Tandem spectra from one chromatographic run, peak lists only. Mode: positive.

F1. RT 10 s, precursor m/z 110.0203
productMz = { 105.003, 100.025, 86.993, 87.004, 69.934, 68.983, 67.055, 60.941 };
relInt = { 100, 51, 41, 40, 18, 17, 9, 8 };

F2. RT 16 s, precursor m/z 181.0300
productMz = { 139.988, 181.027, 153.005, 176.981, 164.000, 157.937, 153.104, 71.071 };
relInt = { 100, 36, 26, 16, 4, 4, 4, 3 };

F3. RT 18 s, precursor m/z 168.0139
productMz = { 144.998, 130.982, 105.963, 84.960, 116.966, 126.956 };
relInt = { 100, 50, 21, 17, 12, 3 };

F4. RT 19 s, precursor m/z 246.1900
productMz = { 246.187, 146.098, 102.092, 106.068, 226.894, 83.955 };
relInt = { 100, 39, 29, 8, 6, 4 };

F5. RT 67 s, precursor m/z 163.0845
productMz = { 139.982, 116.966, 84.960, 80.945, 140.030, 98.956, 136.074 };
relInt = { 100, 36, 24, 13, 12, 10, 8 };

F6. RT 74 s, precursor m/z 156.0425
productMz = { 156.043, 74.097, 113.964, 72.938, 130.063, 115.965, 131.974, 114.965, 133.975, 126.955 };
relInt = { 100, 17, 17, 13, 13, 10, 4, 3, 3, 3 };

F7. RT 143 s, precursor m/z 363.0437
productMz = { 353.060, 363.044, 335.048, 208.040, 226.051, 84.960, 180.044, 317.037, 354.062, 198.056 };
relInt = { 100, 47, 35, 26, 12, 7, 7, 6, 3, 3 };

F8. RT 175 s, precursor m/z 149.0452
productMz = { 149.045, 122.019, 107.951, 130.967, 89.940, 125.962, 91.058, 93.037, 130.029, 99.003 };
relInt = { 100, 51, 42, 37, 37, 31, 18, 11, 10, 9 };

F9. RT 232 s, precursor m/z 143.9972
productMz = { 122.019, 84.960, 120.024, 102.970, 97.008, 79.018, 121.966, 88.023, 120.981, 71.952 };
relInt = { 100, 79, 26, 15, 12, 10, 7, 5, 5, 3 };

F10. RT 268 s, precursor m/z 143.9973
productMz = { 122.020, 84.960, 120.024, 121.966, 97.008, 102.971, 79.018, 88.023, 120.981, 78.997 };
relInt = { 100, 72, 22, 12, 12, 11, 8, 4, 4, 3 };

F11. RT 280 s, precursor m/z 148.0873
productMz = { 148.087, 88.953, 130.029, 97.007, 121.029, 80.019 };
relInt = { 100, 18, 18, 7, 6, 4 };

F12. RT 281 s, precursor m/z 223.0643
productMz = { 176.981, 84.960, 199.997, 223.064, 101.095, 54.055, 54.969, 60.988 };
relInt = { 100, 71, 65, 53, 16, 14, 13, 12 };

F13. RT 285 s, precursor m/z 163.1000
productMz = { 113.964, 163.098, 131.975, 72.938, 140.030, 139.982, 100.025, 140.973, 84.960, 116.966 };
relInt = { 100, 65, 41, 29, 27, 18, 12, 12, 6, 6 };

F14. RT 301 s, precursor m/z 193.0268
productMz = { 135.044, 113.964, 58.066, 172.006, 131.974, 153.995, 72.938, 136.048, 71.952, 90.948 };
relInt = { 100, 66, 33, 32, 29, 29, 22, 16, 6, 5 };

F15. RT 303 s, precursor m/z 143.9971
productMz = { 122.020, 121.966, 84.960, 120.024, 62.930, 102.970, 97.008, 79.018, 103.956, 120.965 };
relInt = { 100, 83, 73, 18, 15, 12, 10, 9, 8, 7 };

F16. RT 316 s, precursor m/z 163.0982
productMz = { 113.964, 131.975, 72.938, 163.098, 90.948, 140.030, 140.972, 100.025, 71.930, 139.982 };
relInt = { 100, 43, 31, 29, 12, 9, 8, 7, 5, 4 };

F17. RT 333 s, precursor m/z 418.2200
productMz = { 119.086, 120.089, 121.092 };
relInt = { 100, 71, 20 };

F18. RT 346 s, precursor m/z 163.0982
productMz = { 113.964, 163.098, 131.975, 72.938, 90.948, 100.024, 140.030, 140.973, 118.035, 154.991 };
relInt = { 100, 43, 42, 30, 14, 9, 7, 3, 3, 2 };

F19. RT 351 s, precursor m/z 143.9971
productMz = { 121.966, 122.020, 84.960, 79.018, 62.930, 102.971, 88.023, 120.024, 120.965, 116.972 };
relInt = { 100, 97, 83, 19, 14, 14, 10, 10, 10, 10 };

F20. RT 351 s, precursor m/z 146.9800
productMz = { 123.965, 124.015, 64.928, 105.954, 146.980, 122.019 };
relInt = { 100, 30, 17, 7, 5, 4 };

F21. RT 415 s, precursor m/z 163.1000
productMz = { 113.964, 163.098, 131.974, 72.938, 105.034, 90.948, 100.024, 71.930, 112.966, 154.991 };
relInt = { 100, 50, 39, 27, 11, 10, 5, 4, 3, 2 };

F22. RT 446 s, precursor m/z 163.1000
productMz = { 113.964, 163.098, 131.975, 72.938, 90.948, 112.967, 100.025, 71.930, 122.071, 133.954 };
relInt = { 100, 44, 41, 27, 14, 4, 4, 3, 3, 3 };

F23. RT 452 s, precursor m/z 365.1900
productMz = { 301.146, 319.158, 281.120, 279.105, 299.131, 359.712, 330.716 };
relInt = { 100, 76, 30, 13, 11, 8, 8 };

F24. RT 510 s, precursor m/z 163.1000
productMz = { 113.964, 163.098, 131.974, 72.938, 90.948, 71.930, 122.071, 123.079, 133.953, 105.033 };
relInt = { 100, 67, 41, 29, 13, 6, 5, 4, 4, 4 };

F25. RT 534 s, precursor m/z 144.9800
productMz = { 121.966, 62.930, 103.956, 144.982 };
relInt = { 100, 19, 10, 5 };

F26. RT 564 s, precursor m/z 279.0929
productMz = { 279.093, 204.044, 219.058, 124.087, 214.940, 74.067, 181.912, 59.956, 65.024 };
relInt = { 100, 13, 11, 9, 6, 6, 6, 5, 5 };

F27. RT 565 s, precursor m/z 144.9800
productMz = { 121.966, 62.930, 103.956, 144.983 };
relInt = { 100, 18, 12, 5 };

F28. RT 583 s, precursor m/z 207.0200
productMz = { 115.964, 133.975, 184.002, 156.991, 165.991, 116.973 };
relInt = { 100, 34, 13, 6, 5, 4 };

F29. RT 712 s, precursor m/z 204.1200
productMz = { 113.964, 131.974, 154.990, 112.967, 122.071, 72.938, 163.098, 187.099, 130.977, 146.072 };
relInt = { 100, 42, 11, 10, 7, 6, 6, 5, 4, 4 };

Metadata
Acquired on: Q Exactive
Run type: blank
Title: SEED - Saliva Dataset
MassIVE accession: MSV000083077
